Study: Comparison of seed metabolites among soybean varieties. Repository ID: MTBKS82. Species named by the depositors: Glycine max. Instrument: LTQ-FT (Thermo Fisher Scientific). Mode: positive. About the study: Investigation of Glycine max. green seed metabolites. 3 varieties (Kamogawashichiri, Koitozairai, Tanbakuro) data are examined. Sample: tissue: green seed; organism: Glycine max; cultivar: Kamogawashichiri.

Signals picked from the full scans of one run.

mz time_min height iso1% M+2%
611.287 28.60 1.4e3 - -
249.206 28.60 1.4e3 - -
1102.633 28.60 1.2e3 - -
1119.782 28.60 1.1e3 - -
380.026 28.60 9.4e2 - -
929.511 28.64 5.9e3 - -
1408.680 28.64 3.3e3 - -
609.269 28.64 1.9e3 - -
1392.517 28.64 1.6e3 - -
379.039 28.69 3.7e3 - -
1104.714 28.69 1.7e3 - -
784.954 28.74 3.4e3 - -
378.016 28.74 2.3e3 - -
783.454 28.74 2.0e3 - -
773.550 28.74 1.6e3 - -
943.528 28.78 5.4e3 - -
1087.656 28.78 2.6e3 - -
551.352 28.78 1.6e3 - -
1102.583 28.83 1.0e3 - -
1083.505 28.88 5.8e3 - -
236.184 28.88 2.3e3 - -
980.690 28.88 2.1e3 - -
1141.660 28.88 1.6e3 - -
1101.549 28.92 3.2e3 56 -
266.233 28.92 2.0e3 - -
1164.565 28.92 1.6e3 - -
380.043 28.92 1.3e3 - -
188.016 28.92 1.2e3 - -
1344.630 28.97 4.2e3 - -
784.752 28.97 1.8e3 - -
810.850 29.01 1.4e3 - -
382.030 29.06 1.6e3 - -
810.898 29.11 1.7e3 - -
376.053 29.11 9.0e2 - -
637.776 29.15 3.6e3 116 -
1277.680 29.15 3.2e3 - -
638.336 29.15 3.1e3 - -
813.420 29.15 2.7e3 - -
504.172 29.15 2.6e3 - -
331.103 29.15 2.5e3 - -
813.397 29.15 2.2e3 - -
1104.708 29.15 1.5e3 - -
1102.582 29.15 1.1e3 - -
945.507 29.19 7.6e3 43 -
1276.384 29.19 6.9e3 153 -
1275.882 29.19 5.9e3 144 -
638.322 29.19 5.0e3 40 -
639.306 29.19 3.6e3 - -
1277.178 29.19 3.3e3 119 -
1276.888 29.19 2.5e3 163 -
638.028 29.19 2.2e3 - -
813.374 29.19 2.1e3 57 -
638.349 29.19 1.9e3 - -
646.819 29.19 1.9e3 - -
1284.180 29.19 1.2e3 - -
1120.694 29.19 1.2e3 - -
610.269 29.19 9.7e2 - -
378.015 29.23 2.4e3 - -
1277.388 29.23 1.9e3 - -
224.186 29.23 1.9e3 - -
638.248 29.23 1.8e3 - -
810.963 29.32 1.6e3 - -
1139.701 29.32 1.2e3 - -
810.850 29.32 1.1e3 - -
609.243 29.32 1.1e3 - -
541.281 29.37 1.5e3 - -
610.233 29.37 1.2e3 - -
1146.756 29.37 1.1e3 - -
1119.670 29.37 9.5e2 - -
405.203 29.37 9.3e2 - -
464.278 29.37 8.7e2 - -
681.304 29.42 4.6e3 - -
551.351 29.42 2.1e3 - -
1123.708 29.42 1.3e3 - -
784.552 29.42 1.0e3 - -
1139.654 29.46 7.0e3 63 -
810.461 29.46 1.9e3 - -
1102.617 29.46 1.7e3 - -
304.634 29.50 1.8e3 - -
811.373 29.50 1.1e3 - -
810.441 29.55 2.4e3 - -
304.641 29.55 1.5e3 - -
810.827 29.55 1.1e3 - -
1246.157 29.64 6.7e3 124 -
1248.602 29.64 6.3e3 - -
1262.620 29.64 5.7e3 91 -
1057.559 29.64 5.7e3 66 -
1245.383 29.64 5.5e3 96 -
783.412 29.64 2.7e3 - -
376.019 29.64 2.5e3 - -
622.771 29.64 2.4e3 45 -
810.395 29.64 2.2e3 - -
1133.743 29.64 1.4e3 - -
1101.832 29.64 8.8e2 - -
623.315 29.69 2.8e3 96 -
623.327 29.69 2.7e3 - -
1079.553 29.69 2.3e3 163 -
966.433 29.69 1.2e3 - -
378.052 29.69 1.1e3 - -
784.484 29.69 8.4e2 - -
378.016 29.74 2.3e3 - -
266.233 29.74 2.1e3 - -
607.264 29.74 1.3e3 - -
1053.528 29.78 7.4e3 46 -
959.460 29.78 7.2e3 58 18
784.952 29.78 2.0e3 - -
1118.773 29.78 1.9e3 - -
784.752 29.78 1.7e3 - -
1102.579 29.78 1.6e3 - -
188.017 29.78 1.1e3 - -
405.448 29.78 9.6e2 - -
1118.597 29.78 9.4e2 - -
941.511 29.82 6.4e3 56 -
960.498 29.82 2.7e3 - -
559.352 29.82 1.2e3 - -
610.299 29.87 1.1e3 - -
1032.575 29.91 6.7e3 - -
1015.548 29.91 5.3e3 - -
883.505 29.91 3.3e3 72 -
1085.556 29.91 3.0e3 - -
550.314 29.91 2.4e3 - -
719.437 29.91 2.2e3 - -
562.322 29.91 1.2e3 - -
1119.838 29.91 1.1e3 - -
378.038 29.96 3.8e3 - -
1139.654 30.00 6.6e3 - -
1132.740 30.00 1.7e3 - -
1141.660 30.00 1.6e3 - -
811.462 30.00 8.4e2 - -
810.872 30.05 2.2e3 - -
1031.542 30.05 2.2e3 58 -
391.286 30.05 1.2e3 - -
1125.684 30.05 1.1e3 - -
1073.477 30.09 4.2e3 - -
249.206 30.09 1.8e3 - -
810.943 30.09 1.7e3 - -
198.186 30.09 1.3e3 - -
610.233 30.09 8.7e2 - -
1045.635 30.13 5.0e3 103 43
522.771 30.13 4.1e3 78 -
1045.711 30.13 2.7e3 - -
925.517 30.13 2.5e3 - -
522.736 30.13 2.4e3 - -
376.019 30.13 2.3e3 - -
1046.679 30.13 2.2e3 - -
1046.386 30.13 1.9e3 - -
1045.325 30.13 1.8e3 - -
1045.354 30.13 1.7e3 190 -
626.280 30.13 1.2e3 - -
522.762 30.17 6.8e3 47 -
522.745 30.17 1.8e3 - -
810.850 30.17 9.6e2 - -
1045.601 30.21 7.0e3 91 40
378.016 30.21 2.4e3 - -
304.641 30.21 1.5e3 - -
1119.631 30.21 1.3e3 - -
930.541 30.25 6.6e3 - -
617.405 30.25 5.1e3 - -
781.473 30.25 3.3e3 - -
1119.600 30.25 1.0e3 - -
609.269 30.34 1.7e3 - -
1102.751 30.39 1.7e3 - -
1120.693 30.39 1.3e3 - -
380.042 30.39 1.2e3 - -
314.495 30.43 1.8e3 - -
382.029 30.43 1.6e3 - -
784.953 30.46 1.9e3 - -
314.509 30.46 1.7e3 - -
471.728 30.50 4.4e3 47 -
945.503 30.50 3.9e3 - -
471.736 30.50 3.2e3 58 -
314.510 30.50 3.1e3 - -
471.773 30.50 3.1e3 52 -
314.500 30.50 2.8e3 - -
471.780 30.50 2.8e3 58 -
314.498 30.50 2.7e3 - -
377.041 30.50 2.4e3 - -
314.515 30.50 1.7e3 - -
943.791 30.50 1.2e3 - -
811.374 30.50 1.1e3 - -
1118.552 30.50 1.1e3 79 -
314.513 30.50 8.6e2 - -
943.386 30.53 6.7e3 47 -
471.721 30.53 3.0e3 42 -
943.251 30.53 2.3e3 57 -
778.539 30.53 1.5e3 - -
471.796 30.53 1.3e3 - -
314.490 30.53 1.2e3 - -
943.815 30.53 1.2e3 - -
189.015 30.53 9.8e2 - -
943.154 30.53 9.1e2 - -
536.335 30.57 3.8e3 - -
513.305 30.57 1.8e3 - -
472.271 30.57 1.1e3 - -
1101.576 30.60 1.8e3 - -
811.924 30.60 1.6e3 - -
1119.691 30.64 2.4e3 - -
391.284 30.64 1.7e3 - -
610.259 30.64 1.4e3 - -
1119.818 30.69 1.6e3 - -
